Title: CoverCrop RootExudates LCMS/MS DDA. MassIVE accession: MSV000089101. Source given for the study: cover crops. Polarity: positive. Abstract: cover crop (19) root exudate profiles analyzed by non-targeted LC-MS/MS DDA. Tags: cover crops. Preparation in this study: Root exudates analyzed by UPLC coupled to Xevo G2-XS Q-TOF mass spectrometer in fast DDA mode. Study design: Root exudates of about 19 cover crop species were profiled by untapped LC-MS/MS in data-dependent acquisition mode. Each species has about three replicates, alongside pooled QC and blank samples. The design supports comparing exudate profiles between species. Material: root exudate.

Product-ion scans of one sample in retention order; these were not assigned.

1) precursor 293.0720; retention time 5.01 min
79.0562 | 9; 81.0330 | 9; 83.0616 | 10
95.0680 | 13; 105.0767 | 8; 121.0285 | 28
122.0703 | 7; 123.0465 | 14; 124.0865 | 9
129.0661 | 23; 136.0714 | 8; 161.0964 | 11
162.1297 | 8; 167.0115 | 7; 171.0714 | 7
175.1216 | 8; 179.0356 | 51; 180.0350 | 10
189.0197 | 7; 189.0251 | 19; 191.0419 | 10
192.1110 | 7; 197.0657 | 9; 205.0839 | 8
211.1467 | 100; 220.1412 | 11; 248.1635 | 17
276.2003 | 47

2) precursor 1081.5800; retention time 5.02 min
484.4031 | 25; 625.2542 | 23; 649.2269 | 27
704.7470 | 23; 727.3288 | 23; 783.3114 | 24
789.1805 | 36; 791.1697 | 24; 811.3342 | 24
858.8363 | 24; 907.7944 | 33; 1007.5038 | 25
1074.3612 | 100; 1077.2107 | 32; 1077.7755 | 34

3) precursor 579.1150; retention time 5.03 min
72.0781 | 4; 110.0782 | 5; 149.0218 | 8
219.0427 | 4; 229.0499 | 10; 331.0805 | 100
331.1110 | 5; 332.0782 | 10; 357.2151 | 4
384.0255 | 5; 388.1400 | 5; 413.1499 | 4
421.1096 | 7; 493.1305 | 25; 522.1566 | 5
545.7826 | 6

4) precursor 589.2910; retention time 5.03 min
120.0889 | 62; 149.0219 | 84; 149.0292 | 94
159.1270 | 43; 189.0677 | 44; 207.0721 | 50
243.1021 | 55; 263.0229 | 74; 264.1346 | 43
277.1059 | 44; 289.0861 | 50; 290.1531 | 74
293.1100 | 52; 353.0516 | 44; 357.0116 | 74
357.0257 | 75; 359.2892 | 100; 363.0477 | 40
374.6842 | 56; 404.2517 | 44; 437.0725 | 58
472.1554 | 88; 508.9135 | 57; 509.3684 | 48
512.1846 | 52; 524.3647 | 48; 531.2433 | 55
571.6292 | 42

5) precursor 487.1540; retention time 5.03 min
97.0705 | 5; 207.0637 | 9; 215.0492 | 5
273.0953 | 100; 274.0984 | 9; 316.1730 | 5
416.2633 | 6; 442.2401 | 6; 470.2341 | 4

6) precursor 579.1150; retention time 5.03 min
149.0348 | 4; 177.1178 | 7; 180.1027 | 5
207.0572 | 10; 257.1177 | 6; 258.0615 | 18
265.1177 | 8; 314.1679 | 6; 331.0812 | 100
332.0857 | 8; 357.3548 | 5; 409.2649 | 5
411.2063 | 5; 421.0934 | 5; 421.1104 | 5
437.6651 | 12; 464.8440 | 9; 493.1118 | 7
493.1371 | 5; 497.5983 | 5; 522.1740 | 5
545.2830 | 7; 545.7786 | 8; 556.2590 | 5
561.1771 | 5; 561.2501 | 6; 561.7739 | 6
562.3204 | 10

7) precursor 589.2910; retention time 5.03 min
201.0761 | 15; 207.0596 | 13; 215.0912 | 16
221.7419 | 18; 229.0541 | 14; 251.1310 | 18
263.0172 | 15; 263.1024 | 15; 265.1177 | 35
280.1185 | 20; 302.1114 | 14; 357.0075 | 15
357.0241 | 100; 358.0176 | 18; 363.1106 | 19
393.0908 | 29; 397.0601 | 14; 437.0678 | 24
437.0954 | 31; 437.1690 | 18; 447.2084 | 15
449.3042 | 18; 455.0771 | 16; 455.0927 | 65
456.0970 | 14; 487.0977 | 14; 571.2642 | 17
573.0911 | 31

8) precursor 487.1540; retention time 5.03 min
81.0707 | 6; 147.1203 | 5; 157.0512 | 5
169.0502 | 4; 207.0630 | 14; 207.0778 | 5
215.0552 | 9; 215.0726 | 5; 215.0872 | 5
263.0278 | 4; 265.1021 | 4; 265.1175 | 8
273.0933 | 100; 274.0961 | 10; 274.1080 | 5
293.2047 | 7; 307.6725 | 6; 313.1239 | 6
333.0238 | 4; 351.1277 | 11; 396.7552 | 4
409.8283 | 7; 429.1402 | 8; 469.3132 | 4

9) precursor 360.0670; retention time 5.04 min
110.9756 | 10; 121.0291 | 19; 135.0689 | 5
136.0867 | 5; 146.0627 | 4; 149.0227 | 100
154.9626 | 6; 167.0386 | 5; 188.9902 | 5
204.9820 | 78; 205.9866 | 5; 207.0654 | 51
208.0721 | 6; 233.0312 | 5; 258.9838 | 5
258.9938 | 14; 259.9937 | 7; 263.0239 | 30
265.1102 | 10; 278.1590 | 5; 317.0371 | 4
319.1508 | 7

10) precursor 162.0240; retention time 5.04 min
65.0394 | 100; 75.0222 | 12; 91.0560 | 6
103.0238 | 6; 121.0253 | 21; 121.0311 | 23
122.1000 | 4; 128.0580 | 6; 133.0626 | 10
146.0976 | 4; 147.0258 | 8

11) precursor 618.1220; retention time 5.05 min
149.0271 | 11; 207.0661 | 19; 233.9650 | 6
277.9903 | 6; 341.9785 | 14; 368.9644 | 8
385.9710 | 100; 386.9754 | 16; 386.9899 | 5
400.0225 | 34; 400.0416 | 12; 401.0263 | 6
401.0371 | 5; 426.0000 | 5; 428.0211 | 5

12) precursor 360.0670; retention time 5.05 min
110.9800 | 6; 121.0261 | 8; 149.0242 | 100
150.0302 | 4; 160.9902 | 5; 204.9824 | 47
207.0650 | 40; 229.0480 | 5; 258.9885 | 17
263.0251 | 14; 278.1575 | 6; 278.1708 | 5

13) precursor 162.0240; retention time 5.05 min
65.0385 | 100; 74.0191 | 7; 75.0222 | 16
77.0390 | 6; 79.0535 | 5; 81.0696 | 5
93.0323 | 11; 103.0176 | 7; 103.0371 | 6
106.0739 | 5; 121.0257 | 29; 121.0314 | 34
121.0358 | 16; 122.0778 | 5; 132.0599 | 6

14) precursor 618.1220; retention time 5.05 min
149.0224 | 10; 149.0322 | 4; 207.0616 | 12
277.9976 | 5; 341.9815 | 22; 342.9855 | 4
368.9662 | 11; 369.9786 | 4; 385.9717 | 100
385.9996 | 4; 386.9725 | 16; 400.0256 | 56
401.0253 | 8; 403.9781 | 5; 425.9966 | 7
427.0037 | 6; 444.0105 | 5

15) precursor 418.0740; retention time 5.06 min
121.0321 | 4; 149.0240 | 100; 150.0286 | 9
204.9822 | 32; 205.9823 | 4; 207.0647 | 44
208.0735 | 5; 229.0468 | 6; 258.9879 | 7
259.0041 | 6; 263.0210 | 17; 317.0350 | 19
361.0218 | 28

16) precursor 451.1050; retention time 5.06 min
124.1179 | 5; 149.0247 | 48; 150.0301 | 5
167.0349 | 9; 176.9634 | 4; 207.0659 | 100
208.0674 | 6; 220.9472 | 9; 220.9597 | 12
265.1047 | 10; 277.9968 | 4; 278.9916 | 28
280.0049 | 6; 337.0386 | 5; 368.9654 | 8

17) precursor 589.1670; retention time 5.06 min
127.0842 | 5; 149.0241 | 11; 207.0722 | 5
263.0226 | 6; 265.1201 | 7; 287.1487 | 5
357.0174 | 100; 357.0322 | 36; 358.0246 | 15
379.0407 | 5; 393.0872 | 18; 393.1100 | 4
394.0969 | 8; 397.0468 | 9; 397.0611 | 5
415.0576 | 10; 415.0709 | 4; 437.0799 | 74
438.0810 | 9; 455.0936 | 81; 456.1069 | 6

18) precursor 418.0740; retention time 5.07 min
149.0236 | 100; 171.0097 | 4; 189.0547 | 4
204.9804 | 29; 207.0657 | 42; 208.0752 | 8
229.0485 | 10; 231.0194 | 4; 258.9860 | 6
258.9963 | 11; 263.0140 | 5; 263.0276 | 6
317.0274 | 10; 317.0411 | 10; 321.0668 | 6
361.0237 | 17

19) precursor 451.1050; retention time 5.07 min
121.0260 | 4; 149.0231 | 83; 167.0334 | 13
189.0487 | 4; 207.0633 | 100; 207.0722 | 48
208.0687 | 6; 220.9541 | 28; 265.0812 | 4
265.1073 | 14; 278.9914 | 33; 279.0046 | 9
350.1696 | 7; 368.9679 | 14; 427.0253 | 4

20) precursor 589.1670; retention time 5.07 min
133.0854 | 8; 149.0240 | 10; 151.1123 | 8
207.0688 | 8; 265.1109 | 7; 357.0202 | 100
358.0259 | 26; 393.0929 | 35; 397.0482 | 5
414.0895 | 5; 415.0695 | 15; 437.0809 | 62
438.0779 | 8; 444.1038 | 5; 455.0915 | 46
456.1094 | 5; 506.3326 | 5; 571.3752 | 5

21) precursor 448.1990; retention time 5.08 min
79.0583 | 45; 112.1131 | 38; 114.0924 | 39
149.0214 | 95; 163.0960 | 36; 185.0815 | 37
206.0445 | 35; 207.0588 | 50; 208.1424 | 52
213.1950 | 50; 220.1914 | 41; 232.1778 | 36
233.0446 | 46; 243.1186 | 52; 256.1536 | 39
259.1605 | 34; 271.0693 | 36; 272.1771 | 34
280.1204 | 59; 291.0218 | 34; 304.0869 | 40
307.8296 | 100; 308.0997 | 36; 367.1853 | 33
367.2039 | 36; 368.2484 | 45; 407.1317 | 44
430.1880 | 42

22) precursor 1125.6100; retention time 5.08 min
1107.4567 | 100

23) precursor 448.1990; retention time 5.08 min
81.0706 | 26; 97.0727 | 41; 112.1083 | 28
114.0958 | 74; 117.0732 | 31; 136.1110 | 30
148.0822 | 29; 149.0260 | 100; 157.0481 | 51
159.0050 | 30; 180.1461 | 31; 204.9820 | 42
209.1722 | 60; 215.0464 | 29; 215.0813 | 44
222.0731 | 48; 228.0645 | 26; 265.1050 | 31
274.1756 | 24; 293.1441 | 24; 330.9761 | 28
358.1463 | 26; 364.2357 | 35; 367.2473 | 36
373.0898 | 31; 386.1671 | 37; 404.2258 | 26
408.1691 | 36

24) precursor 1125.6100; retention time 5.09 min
747.3124 | 100; 1076.3307 | 86

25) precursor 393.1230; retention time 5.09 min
87.0099 | 7; 103.0536 | 6; 149.0265 | 9
170.0795 | 6; 179.0695 | 7; 215.0546 | 54
219.1036 | 17; 229.0653 | 10; 233.1619 | 7
246.1866 | 15; 250.1154 | 8; 258.1627 | 9
273.0949 | 100; 274.1825 | 16; 276.1956 | 9
289.1016 | 29; 289.1157 | 16; 290.1096 | 13
291.1272 | 9; 294.2166 | 12; 296.9479 | 8
302.1644 | 8; 304.2297 | 7; 312.1172 | 14
326.1396 | 8; 335.0971 | 18; 335.1126 | 74
349.2024 | 6

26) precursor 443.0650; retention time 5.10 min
129.0625 | 15; 149.0222 | 66; 156.1406 | 11
160.9840 | 96; 174.1484 | 13; 179.0363 | 12
193.0510 | 16; 207.0642 | 55; 208.0727 | 15
211.0011 | 25; 219.0208 | 34; 219.0323 | 36
228.1132 | 19; 229.0476 | 100; 229.0579 | 30
230.0513 | 31; 237.0384 | 13; 244.1224 | 13
246.0767 | 12; 269.0420 | 69; 269.1017 | 12
287.1729 | 14; 323.0591 | 14; 361.1778 | 13
367.0415 | 51; 425.0767 | 25; 425.2858 | 14
426.0590 | 13

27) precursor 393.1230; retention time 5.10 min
125.0663 | 9; 147.0912 | 8; 158.1088 | 10
168.0000 | 8; 169.0467 | 17; 179.0679 | 9
192.0762 | 8; 205.0545 | 9; 207.0733 | 10
209.0913 | 8; 215.0529 | 100; 219.0651 | 9
219.0975 | 13; 228.1723 | 10; 248.0445 | 11
249.0916 | 11; 273.0886 | 42; 273.0990 | 81
273.1150 | 19; 274.1002 | 12; 274.1852 | 26
289.1093 | 46; 295.0870 | 8; 301.8044 | 11
311.1466 | 10; 335.1063 | 42; 335.1223 | 21
336.1144 | 17

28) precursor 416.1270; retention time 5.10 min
149.0234 | 68; 157.0513 | 6; 167.0345 | 7
207.0657 | 100; 208.0677 | 11

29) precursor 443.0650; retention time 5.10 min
119.0212 | 16; 121.0263 | 24; 144.0965 | 12
149.0239 | 47; 150.0267 | 10; 160.9820 | 30
171.0083 | 21; 175.0111 | 12; 179.0309 | 13
199.1222 | 9; 204.9790 | 47; 206.0199 | 13
206.0291 | 15; 207.0666 | 77; 208.0635 | 13
210.9984 | 22; 219.0213 | 39; 219.0297 | 34
229.0452 | 100; 229.0551 | 41; 229.0662 | 11
230.0564 | 17; 237.0379 | 14; 265.1059 | 13
269.0405 | 90; 367.0337 | 22; 367.0511 | 19
425.0749 | 31

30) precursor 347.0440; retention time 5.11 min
149.0232 | 100; 150.0317 | 6; 171.0077 | 27
207.0650 | 42; 208.0664 | 4; 229.0488 | 11
230.0507 | 4; 265.1553 | 6

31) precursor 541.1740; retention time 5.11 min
114.0882 | 15; 114.0965 | 25; 120.0970 | 4
207.0662 | 8; 213.2017 | 10; 227.1784 | 11
228.1499 | 4; 228.1586 | 12; 275.1110 | 5
279.2101 | 10; 280.1803 | 4; 283.2469 | 10
341.2448 | 13; 358.2682 | 5; 393.2096 | 100
393.2282 | 16; 394.2083 | 14; 395.3321 | 5
396.3191 | 13; 397.3046 | 6; 410.3212 | 5
420.0862 | 5; 441.8081 | 5; 443.0559 | 5
523.3788 | 7; 523.3994 | 21; 532.8510 | 5

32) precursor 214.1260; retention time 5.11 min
66.0020 | 4; 79.9898 | 6; 93.0413 | 5
93.9858 | 6; 93.9921 | 9; 111.0441 | 5
121.0288 | 5; 129.0642 | 5; 129.0719 | 5
130.0816 | 4; 132.9668 | 6; 141.0666 | 5
149.0271 | 9; 171.0979 | 4; 171.1049 | 13
184.1085 | 5; 184.1178 | 10; 185.1227 | 4
198.1285 | 38; 199.1351 | 100; 199.1469 | 22
214.1267 | 5

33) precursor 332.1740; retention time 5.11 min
70.0316 | 6; 98.0230 | 100; 98.0324 | 13
98.0912 | 6; 98.0956 | 18; 108.0810 | 5
112.1209 | 5; 116.0342 | 48; 129.0540 | 5
149.0203 | 6; 151.0960 | 5; 156.0624 | 16
156.0737 | 7; 160.9887 | 5; 177.0254 | 4
180.1016 | 50; 198.1104 | 13; 201.1338 | 5
204.9831 | 50; 217.0425 | 6; 238.1418 | 51
238.1528 | 21; 239.1508 | 8; 241.2035 | 5
243.1892 | 5; 250.1577 | 5; 251.1154 | 5
273.1531 | 4

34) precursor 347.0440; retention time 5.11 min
139.0520 | 5; 149.0239 | 100; 171.0060 | 25
171.0146 | 6; 207.0665 | 49; 229.0489 | 23
265.1574 | 5

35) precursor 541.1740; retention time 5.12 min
114.0891 | 8; 114.0963 | 6; 149.0195 | 4
196.1711 | 8; 227.1742 | 8; 228.1568 | 5
341.2511 | 6; 342.2439 | 7; 347.0702 | 6
393.2079 | 100; 394.2177 | 13; 396.3212 | 19
396.3386 | 4; 397.3073 | 8; 397.3314 | 6
409.3282 | 4; 410.3045 | 8; 523.3884 | 10
524.3776 | 10

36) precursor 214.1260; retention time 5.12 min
77.0419 | 6; 79.9939 | 18; 86.0017 | 10
90.9079 | 5; 93.0355 | 5; 93.9900 | 23
95.0876 | 8; 111.0406 | 7; 117.0164 | 6
117.0659 | 4; 121.0321 | 9; 127.0624 | 9
129.0727 | 5; 131.0538 | 5; 149.0182 | 9
149.0265 | 5; 154.1304 | 10; 159.1133 | 5
167.0722 | 7; 171.1042 | 9; 172.1194 | 8
182.0803 | 4; 184.1110 | 11; 198.1278 | 10
198.1352 | 21; 199.1360 | 100; 199.1496 | 14
200.1439 | 14

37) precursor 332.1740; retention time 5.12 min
81.0742 | 7; 85.0685 | 12; 98.0234 | 100
98.0286 | 37; 98.0984 | 20; 100.0377 | 6
116.0341 | 44; 135.1188 | 5; 139.0427 | 6
147.0718 | 5; 152.1056 | 9; 156.0650 | 14
174.0828 | 6; 180.0940 | 10; 180.1016 | 28
198.1157 | 14; 204.9821 | 65; 229.0883 | 5
230.1401 | 9; 234.1687 | 6; 238.1442 | 56
239.1483 | 6; 250.1013 | 8; 251.1785 | 6
256.1528 | 9; 289.2250 | 5; 315.2039 | 5
319.0698 | 5

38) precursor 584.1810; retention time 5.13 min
149.0216 | 12; 149.0305 | 5; 167.0332 | 10
204.9810 | 12; 206.0230 | 37; 207.0654 | 42
208.0695 | 4; 225.0753 | 4; 226.0341 | 4
235.0434 | 47; 263.0214 | 12; 264.0644 | 100
265.1083 | 36; 281.0323 | 13; 302.0905 | 66
352.9936 | 5; 411.0381 | 9; 429.0490 | 18
443.1430 | 19; 469.0826 | 14; 487.0919 | 31
488.0934 | 6; 545.1353 | 13

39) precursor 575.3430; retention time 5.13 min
89.0583 | 4; 133.0877 | 22; 149.0239 | 20
167.0345 | 27; 198.0316 | 6; 207.0627 | 23
207.0717 | 26; 225.0724 | 5; 247.0514 | 8
256.0748 | 17; 265.0631 | 4; 265.1091 | 19
337.0292 | 15; 355.0370 | 4; 395.0555 | 4
395.0677 | 4; 413.0723 | 100; 414.0692 | 15
435.6628 | 7; 453.1020 | 10; 471.1116 | 16
472.1100 | 5

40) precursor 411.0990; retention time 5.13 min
110.9902 | 5; 114.0999 | 5; 124.0381 | 14
124.0462 | 14; 129.0541 | 8; 139.0918 | 7
149.0210 | 16; 149.0289 | 14; 157.0526 | 39
162.0964 | 7; 164.0760 | 6; 197.0420 | 42
206.1109 | 12; 206.1211 | 18; 207.0660 | 82
215.0896 | 60; 215.1026 | 23; 237.0740 | 100
238.0744 | 6; 254.2066 | 7; 255.0859 | 15
267.1107 | 5; 270.1219 | 10; 330.0940 | 6
348.2374 | 6; 353.0793 | 13; 353.0965 | 10
394.2866 | 8

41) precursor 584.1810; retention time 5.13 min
149.0230 | 14; 167.0337 | 14; 204.9828 | 17
206.0230 | 51; 207.0649 | 49; 226.0380 | 6
235.0423 | 43; 263.0197 | 8; 263.0326 | 7
264.0643 | 100; 265.0692 | 10; 265.1064 | 41
266.1110 | 5; 281.0325 | 11; 302.0900 | 68
321.0670 | 4; 411.0422 | 10; 429.0497 | 29
443.1432 | 30; 444.1463 | 4; 469.0804 | 12
487.0912 | 28; 488.0949 | 9; 545.1361 | 14

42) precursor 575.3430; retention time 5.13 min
89.0595 | 12; 117.0598 | 5; 133.0837 | 18
133.0898 | 9; 149.0244 | 21; 167.0340 | 40
177.1096 | 4; 198.0335 | 5; 207.0646 | 45
225.0770 | 14; 227.0561 | 9; 247.0455 | 5
256.0677 | 7; 256.0806 | 14; 265.1085 | 26
337.0199 | 9; 395.0550 | 6; 413.0703 | 100
414.0650 | 9; 414.0847 | 5; 415.0714 | 7
435.6611 | 8; 453.0991 | 7; 453.1153 | 6
471.1118 | 19; 471.1310 | 11; 472.1159 | 8

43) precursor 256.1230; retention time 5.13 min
71.0106 | 22; 77.0442 | 7; 83.0866 | 48
85.0266 | 8; 87.0098 | 22; 87.0423 | 9
88.0383 | 18; 91.0590 | 13; 97.0676 | 8
98.0228 | 9; 99.0088 | 8; 100.1156 | 15
105.0383 | 7; 111.0444 | 100; 116.0354 | 8
122.0620 | 11; 126.0957 | 27; 129.0552 | 19
129.0633 | 8; 139.0394 | 18; 139.0492 | 8
140.9534 | 7; 157.0519 | 51; 170.1169 | 18
182.0685 | 13; 197.1032 | 6; 215.0809 | 7
241.1340 | 7

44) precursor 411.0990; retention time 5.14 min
87.0434 | 9; 87.0476 | 22; 124.0401 | 18
127.0661 | 6; 129.0557 | 7; 139.0482 | 7
149.0210 | 27; 149.0340 | 14; 155.1216 | 8
157.0291 | 6; 157.0459 | 19; 157.0551 | 75
162.1284 | 11; 171.0289 | 9; 197.0438 | 90
206.1212 | 10; 207.0658 | 78; 215.0914 | 75
237.0726 | 100; 238.0799 | 15; 246.1503 | 10
255.0850 | 7; 282.1407 | 5; 291.0276 | 7
307.1264 | 6; 322.2699 | 7; 330.1013 | 11
353.0857 | 12

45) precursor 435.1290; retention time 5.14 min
149.0253 | 100; 150.0264 | 6; 160.0096 | 9
167.0329 | 8; 189.0017 | 10; 198.0311 | 11
198.0393 | 5; 207.0651 | 68; 208.0699 | 11
227.0555 | 14; 247.0466 | 27; 248.0520 | 8
252.1974 | 19; 265.0521 | 8; 265.1079 | 15
265.1204 | 7; 266.1049 | 6; 266.1170 | 8
337.0188 | 63; 338.0262 | 17; 395.0591 | 4
413.0681 | 17; 414.0710 | 12; 415.0748 | 4

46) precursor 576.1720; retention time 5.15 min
133.0878 | 11; 149.0196 | 21; 149.0308 | 15
167.0284 | 15; 167.0390 | 14; 176.0971 | 4
207.0658 | 92; 208.0692 | 7; 225.0718 | 20
227.0562 | 14; 256.0784 | 19; 265.1047 | 19
265.1191 | 11; 337.0181 | 18; 339.0146 | 4
395.0713 | 8; 397.0597 | 6; 413.0700 | 100
414.0734 | 32; 415.0705 | 11; 429.1646 | 4
436.1656 | 6; 471.1063 | 16; 471.1195 | 8
472.1128 | 6; 473.1345 | 5; 510.3855 | 6
559.2898 | 6

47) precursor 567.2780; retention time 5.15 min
81.0363 | 24; 87.0412 | 42; 89.0587 | 70
89.0665 | 31; 91.0525 | 53; 95.0519 | 26
100.0601 | 23; 113.0606 | 23; 133.0860 | 100
135.0972 | 23; 137.0625 | 19; 149.0243 | 18
157.0824 | 18; 177.1095 | 21; 181.0920 | 20
199.0978 | 24; 203.0037 | 25; 225.1202 | 18
243.1193 | 22; 285.0640 | 20; 293.2118 | 21
306.1423 | 19; 343.1434 | 20; 427.0149 | 19
430.2406 | 17; 450.2710 | 18; 465.2303 | 18
524.2453 | 18

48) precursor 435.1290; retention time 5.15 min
149.0245 | 100; 150.0267 | 10; 160.0070 | 7
167.0342 | 16; 189.0030 | 9; 189.0233 | 4
198.0308 | 7; 207.0663 | 55; 208.0697 | 10
227.0491 | 6; 227.0611 | 20; 247.0428 | 15
247.0588 | 6; 252.1985 | 40; 255.0630 | 7
265.0568 | 10; 265.1064 | 26; 266.1093 | 20
287.0892 | 5; 305.0962 | 5; 337.0105 | 10
337.0255 | 21; 338.0175 | 10; 395.0673 | 5
413.0726 | 16; 414.0728 | 5; 414.0956 | 4
415.0768 | 7

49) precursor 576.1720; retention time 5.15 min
133.0872 | 16; 149.0266 | 31; 167.0341 | 39
195.1279 | 8; 203.0954 | 12; 207.0659 | 100
227.0543 | 10; 256.0717 | 19; 256.0837 | 11
261.0912 | 8; 265.1067 | 27; 266.1185 | 10
283.1158 | 10; 337.0238 | 15; 395.0534 | 8
395.0759 | 9; 413.0742 | 48; 414.0734 | 19
415.0716 | 20; 429.1724 | 8; 436.1513 | 12
447.3438 | 10; 460.2530 | 11; 471.1085 | 8
481.8154 | 23; 503.8660 | 8; 559.3186 | 11
576.1747 | 10

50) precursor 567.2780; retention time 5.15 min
87.0511 | 27; 89.0568 | 29; 89.0647 | 48
99.0433 | 24; 113.0237 | 24; 133.0859 | 100
133.0952 | 42; 149.0271 | 34; 153.0578 | 24
153.0846 | 30; 154.0476 | 26; 155.0721 | 72
177.1113 | 29; 207.0614 | 59; 233.1148 | 29
239.1499 | 24; 243.0445 | 25; 287.1484 | 35
304.1601 | 25; 388.1404 | 25; 416.1954 | 25
416.2718 | 27; 439.0855 | 27; 440.2513 | 34
448.1631 | 38; 461.3482 | 25; 549.3015 | 24
550.1980 | 27

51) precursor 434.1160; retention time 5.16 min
113.0605 | 18; 132.0527 | 4; 149.0220 | 75
161.0673 | 4; 164.1481 | 8; 170.0408 | 9
170.0513 | 6; 189.0543 | 8; 207.0671 | 96
208.0711 | 6; 210.0744 | 20; 227.0549 | 11
228.0781 | 4; 228.0847 | 8; 247.0519 | 9
252.1955 | 27; 265.1082 | 100; 266.1064 | 7
287.0930 | 14; 310.1344 | 4; 337.0185 | 7
377.1110 | 4
